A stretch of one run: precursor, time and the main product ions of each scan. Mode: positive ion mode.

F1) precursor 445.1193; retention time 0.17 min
429.088; 1000 | 415.124; 58 | 353.237; 76 | 348.924; 77 | 343.248; 89 | 341.387; 97 | 341.019; 77 | 316.879; 49 |
307.709; 82 | 297.361; 47 | 262.801; 104 | 191.849; 80 | 191.825; 58 | 191.788; 148 | 168.192; 59 | 156.995; 65 |
143.047; 133

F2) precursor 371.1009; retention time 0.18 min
355.069; 1000 | 353.220; 83 | 343.656; 41 | 343.261; 115 | 341.322; 64 | 332.930; 54 | 316.892; 40 | 316.806; 51 |
316.785; 49 | 316.697; 58 | 307.693; 80 | 276.193; 51 | 262.809; 99 | 235.209; 39 | 191.938; 55 | 191.862; 67 |
191.773; 106 | 157.110; 42 | 156.989; 59 | 143.039; 101 | 91.978; 40 | 91.973; 41 | 91.922; 75 | 91.896; 112 |
91.891; 53 | 91.871; 83 | 91.866; 63

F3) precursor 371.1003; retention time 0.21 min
355.069; 1000 | 353.259; 67 | 348.929; 66 | 343.247; 93 | 341.320; 72 | 316.904; 83 | 316.698; 81 | 262.798; 77 |
238.031; 46 | 211.077; 34 | 191.860; 64 | 191.781; 115 | 173.102; 38 | 170.970; 34 | 143.920; 35 | 143.032; 63 |
139.843; 41 | 128.167; 40 | 113.903; 35 | 91.986; 38 | 91.953; 37 | 91.928; 73 | 91.923; 53 | 91.902; 92 |
91.896; 57 | 91.892; 32 | 91.879; 50 | 91.877; 50 | 91.868; 77 | 91.860; 54

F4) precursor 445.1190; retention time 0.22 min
429.087; 1000 | 353.210; 94 | 343.260; 105 | 341.324; 75 | 316.904; 66 | 316.811; 53 | 316.697; 82 | 310.114; 48 |
307.686; 133 | 289.929; 58 | 262.839; 51 | 262.811; 134 | 199.832; 60 | 191.843; 87 | 191.784; 127 | 191.770; 214 |
156.984; 72 | 143.037; 116 | 128.173; 65 | 128.164; 51 | 116.059; 41 | 113.925; 46

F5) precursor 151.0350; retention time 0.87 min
143.041; 51 | 130.016; 236 | 112.006; 1000 | 91.969; 26 | 91.961; 29 | 91.936; 38 | 91.932; 37 | 91.911; 41 |
91.906; 30 | 91.888; 31 | 91.884; 29 | 91.876; 42 | 91.862; 59 | 70.921; 42 | 69.067; 26 | 69.062; 43 |
69.051; 42 | 69.046; 61 | 69.040; 28 | 69.034; 45 | 69.029; 50 | 69.022; 49 | 69.015; 40 | 69.004; 65 |
68.998; 69 | 68.992; 44 | 68.982; 28 | 68.978; 67 | 68.974; 83 | 68.971; 69 | 68.966; 38 | 68.961; 110 |
68.956; 50 | 68.950; 35 | 68.945; 61 | 68.939; 42

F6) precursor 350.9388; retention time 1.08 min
348.923; 53 | 343.260; 75 | 343.166; 39 | 341.323; 38 | 316.892; 33 | 316.872; 30 | 316.696; 58 | 307.670; 42 |
307.039; 35 | 262.808; 86 | 252.972; 1000 | 230.990; 290 | 215.018; 66 | 199.841; 39 | 191.784; 53 | 158.912; 542 |
149.806; 36 | 143.029; 86 | 139.955; 30 | 128.167; 33 | 127.047; 40 | 91.959; 42 | 91.932; 53 | 91.920; 53 |
91.908; 52 | 91.894; 82 | 91.884; 49 | 91.868; 97 | 85.870; 29 | 85.867; 29

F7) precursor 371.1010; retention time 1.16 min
355.069; 1000 | 353.203; 57 | 348.925; 71 | 343.252; 116 | 341.410; 61 | 316.868; 63 | 316.670; 74 | 307.675; 86 |
282.970; 51 | 267.148; 42 | 262.803; 104 | 238.978; 39 | 204.822; 40 | 195.827; 43 | 191.826; 51 | 168.986; 42 |
168.195; 69 | 156.979; 59 | 143.033; 124 | 114.144; 38 | 91.978; 39 | 91.937; 60 | 91.927; 68 | 91.914; 61 |
91.900; 74 | 91.894; 48 | 91.886; 94 | 91.874; 64 | 91.860; 97

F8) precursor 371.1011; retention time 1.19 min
355.069; 1000 | 353.240; 68 | 353.191; 44 | 343.238; 87 | 341.352; 75 | 316.945; 37 | 316.686; 46 | 283.172; 46 |
262.792; 65 | 231.949; 35 | 191.993; 41 | 191.895; 47 | 191.840; 38 | 191.817; 53 | 191.786; 88 | 173.104; 39 |
173.088; 46 | 173.007; 35 | 148.824; 35 | 143.030; 56 | 122.910; 31 | 91.972; 51 | 91.944; 58 | 91.917; 55 |
91.912; 57 | 91.905; 68 | 91.897; 48 | 91.889; 65 | 91.886; 57 | 91.880; 54 | 91.871; 59 | 91.863; 41

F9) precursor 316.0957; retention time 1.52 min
307.764; 53 | 307.752; 54 | 284.234; 54 | 280.185; 61 | 277.755; 62 | 264.727; 51 | 262.800; 146 | 213.069; 334 |
203.048; 1000 | 199.921; 56 | 191.942; 58 | 191.863; 113 | 191.789; 117 | 182.835; 63 | 173.070; 73 | 169.089; 50 |
166.955; 58 | 143.032; 168 | 98.916; 58 | 91.981; 75 | 91.963; 107 | 91.956; 110 | 91.938; 93 | 91.931; 104 |
91.914; 77 | 91.905; 108 | 91.903; 110 | 91.896; 87 | 91.872; 138 | 91.861; 121 | 85.907; 57

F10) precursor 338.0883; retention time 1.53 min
316.971; 34 | 316.773; 46 | 307.678; 49 | 302.202; 31 | 279.805; 30 | 262.790; 74 | 199.063; 29 | 191.891; 45 |
191.831; 45 | 191.808; 50 | 162.055; 1000 | 147.972; 34 | 143.032; 92 | 139.901; 36 | 109.043; 28 | 102.931; 26 |
94.962; 46 | 92.021; 32 | 91.995; 38 | 91.983; 40 | 91.972; 30 | 91.957; 51 | 91.945; 45 | 91.932; 65 |
91.918; 59 | 91.898; 35 | 91.891; 75 | 91.874; 95 | 91.868; 37 | 91.858; 53

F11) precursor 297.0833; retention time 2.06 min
281.051; 242 | 279.097; 139 | 274.951; 52 | 262.791; 80 | 251.102; 1000 | 241.796; 40 | 191.955; 44 | 191.918; 59 |
191.843; 89 | 191.824; 46 | 182.081; 146 | 173.060; 124 | 165.054; 85 | 143.024; 117 | 136.076; 79 | 92.018; 41 |
91.997; 44 | 91.992; 36 | 91.977; 61 | 91.973; 59 | 91.951; 57 | 91.947; 55 | 91.939; 49 | 91.925; 94 |
91.909; 69 | 91.898; 107 | 91.889; 58 | 91.881; 141 | 91.865; 98 | 85.864; 45 | 76.915; 95 | 70.921; 103

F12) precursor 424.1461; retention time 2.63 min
353.210; 91 | 348.935; 76 | 343.235; 160 | 341.309; 68 | 317.072; 73 | 316.891; 112 | 316.724; 65 | 307.696; 120 |
283.782; 68 | 281.048; 57 | 279.080; 65 | 262.790; 130 | 248.113; 92 | 192.038; 69 | 191.965; 89 | 191.887; 114 |
191.863; 90 | 191.810; 162 | 191.788; 137 | 191.773; 125 | 170.981; 57 | 156.987; 67 | 152.056; 1000 | 143.039; 167 |
138.998; 70

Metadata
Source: Homo sapiens
Instrument: LTQ Orbitrap
This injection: material: urine; method: positive ionization, DDA, LTQ Orbitrap; time: 240 min; treatment: blueberry (Vaccinium corymbosum) supplement
Project: FBMN Bilberry Blueberry Intervention Human Trial Urine
